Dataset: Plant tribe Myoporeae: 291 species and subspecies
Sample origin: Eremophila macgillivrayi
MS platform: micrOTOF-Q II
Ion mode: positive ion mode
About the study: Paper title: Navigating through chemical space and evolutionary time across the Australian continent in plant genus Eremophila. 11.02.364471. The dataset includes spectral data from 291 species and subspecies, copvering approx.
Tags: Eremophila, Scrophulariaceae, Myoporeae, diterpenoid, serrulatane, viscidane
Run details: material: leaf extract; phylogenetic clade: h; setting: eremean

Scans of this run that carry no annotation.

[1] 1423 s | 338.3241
         m/z    Abundance
     83.0851          100
     97.1016           65
     69.0689           62
     71.0838           41
    100.0756           41
    111.1158           41
    135.1161           35
     95.0854           34
    109.1017           33
    121.1038           31
    111.0804           30
     97.0658           28
     85.1013           27
    107.0858           26
    114.0916           26
     81.0689           24
    142.1190           20
    128.1088           19
     67.0562           19
     86.0604           18
    167.1433           16
    163.1455           15
    156.1371           14
    153.1252           13
    125.0968           13
     79.0533           13
    139.1085           13
    321.3081           12

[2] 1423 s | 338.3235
         m/z    Abundance
     83.0847          100
     97.1023           82
     69.0685           63
     95.0862           51
    111.1158           45
    100.0744           43
     81.0699           42
    114.0910           38
    149.1304           38
    121.1009           34
     71.0838           34
     97.0655           32
     86.0602           31
    111.0792           31
    135.1169           27
     85.1016           26
     93.0715           25
    128.1063           24
    107.0863           24
    142.1209           23
    123.1162           23
    125.0963           21
    109.1017           20
    139.1139           16
    125.1361           15
    153.1282           14
     84.0911           13
     67.0539           12

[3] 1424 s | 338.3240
         m/z    Abundance
     83.0849          100
     97.0995           71
     69.0691           71
    111.1162           55
     81.0690           52
    135.1163           35
     95.0859           34
     71.0855           33
    100.0756           33
    125.0979           28
    121.0989           28
     85.1002           27
    114.0937           25
     97.0645           25
    109.1010           24
    111.0805           23
     93.0701           21
    128.1075           21
     72.0803           17
    163.1485           17
    123.1137           16
     67.0525           14
    149.1330           14
    107.0840           14
    303.3017           13
     99.0806           12
    139.1095           12
    125.1288           12

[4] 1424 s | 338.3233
         m/z    Abundance
     83.0854          100
     97.1005           86
     69.0694           81
    114.0907           43
     81.0688           40
    100.0765           39
     95.0851           38
    109.1001           34
     71.0860           32
    111.1184           31
     85.1005           28
    121.1047           27
    128.1036           26
     97.0646           23
    125.0954           23
    149.1341           20
    135.1175           20
    107.0831           18
    111.0826           17
    163.1467           17
    156.1377           17
    137.1302           17
     86.0610           13
     98.1077           12
    142.1261           12
    303.2929           12
     67.0535           12
    125.1307           11

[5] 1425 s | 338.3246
         m/z    Abundance
     83.0847          100
     97.0999           72
     69.0693           56
    100.0754           36
    114.0933           34
    109.0997           33
     95.0869           32
     71.0850           30
    111.1149           29
    135.1146           26
     81.0692           24
     97.0636           23
     85.0995           23
    121.1031           19
    125.0930           18
    111.0832           18
     79.0528           17
    156.1356           14
     93.0680           12
    142.1206           12
    128.1133           12
     67.0529           12
    149.1317           11
    107.0864           11
    123.1138           10
    153.1290            9
    321.3085            8
     86.0639            8

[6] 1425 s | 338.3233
         m/z    Abundance
     97.1007          100
     83.0857           91
     69.0695           89
     81.0690           61
    111.1173           43
     95.0871           40
     85.1005           36
    135.1179           35
     71.0833           35
    114.0909           32
     97.0660           30
    100.0759           30
     93.0685           30
    111.0801           29
     67.0520           28
    121.0989           26
    149.1320           26
    109.1024           26
    125.0974           21
     86.0582           20
    128.1072           19
    163.1444           18
    123.1140           17
    139.1107           17
    107.0856           17
     79.0530           15
    156.1385           14
     71.0478           12

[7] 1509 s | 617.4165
         m/z    Abundance
    321.1203          100
    263.1440           29

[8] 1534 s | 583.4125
         m/z    Abundance
    287.1165          100

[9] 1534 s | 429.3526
         m/z    Abundance
    165.0901          100
    191.1067           20
    177.0888           14
    166.0914           12
    163.1131           11
    179.1071            9
    205.1165            8
    401.3456            8
     85.0987            8
    175.1131            8
     71.0913            7
    219.1451            6
    167.0982            5
    206.1238            5
    109.1003            5
    203.1163            4
     95.0878            4
    303.2449            4

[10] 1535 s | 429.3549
         m/z    Abundance
    165.0888          100
    163.1097           19
    205.1224           19
    191.1050           18
    219.1388           15
    177.0898           11
    166.0913           10
    233.1502            9
    109.1057            8
    192.1032            7
    261.1734            7
     71.0836            7
     85.1008            6
    149.0970            6
    247.1685            6
    345.2847            5
    189.1200            5
     97.1010            5
    139.0776            5
    164.1168            5
    275.2400            5
    151.0688            5
    303.2314            5
    175.1076            5
    111.0403            4
    179.1054            4
    173.1502            4
    113.1477            4

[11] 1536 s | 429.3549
         m/z    Abundance
    165.0902          100
    163.1136           13
    205.1246           10
    177.0882            9
    191.1076            8
    149.0948            8
    166.0947            8
     71.0839            7
    109.1011            7
    233.1528            7
    303.2416            7
     81.0668            5
    151.1052            5
    275.2010            4
     85.1016            4
     95.0881            4
    317.2574            4
    179.1035            4
    276.2157            4
    206.1266            4
    219.1381            4
    192.1126            4
    193.1562            4
    275.2659            4
     99.1201            3
    218.1295            3

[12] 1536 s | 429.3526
         m/z    Abundance
    165.0909          100
    163.1136           25
    149.0951           16
    177.0953           16
    205.1254           14
    191.1052           12
    166.0883           10
    175.1089           10
     71.0828           10
    373.3109           10
    219.1350            9
     85.1046            7
    206.1202            7
     95.0843            6
    167.1087            6
    179.1041            6
    317.2414            6
    261.1795            6
    151.0859            5
    303.2364            5
    173.1244            5
    178.1019            5
    233.1389            5
    401.3438            5
    137.0989            5
    285.2331            5
    137.1318            5
    192.1022            5

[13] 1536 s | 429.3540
         m/z    Abundance
    165.0901          100
    163.1131           22
    191.1085           13
    149.0924           12
    166.0963           12
     71.0849           11
    205.1250           10
    261.1767            7
    373.2945            7
    303.2240            6
    219.1373            6
     81.0687            6
    177.0922            6
     69.0686            5
    233.1561            5
    187.1325            5
    109.1006            5
    275.1923            5
    206.1317            5
     84.0925            4
    175.1158            4
     83.0852            4
    193.1159            4
     95.0837            4
    219.2106            4
    304.2567            4

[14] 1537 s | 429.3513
         m/z    Abundance
    165.0899          100
    191.1048           20
    205.1250           13
    177.0969           11
    233.1527           10
    149.0931           10
    166.0930            9
    201.1238            9
     71.0857            8
    163.1088            8
     85.0970            8
    187.1515            7
    289.2196            7
    206.1214            7
     95.0828            6
    219.1333            6
    175.1123            6
     69.0753            5
    415.3538            5
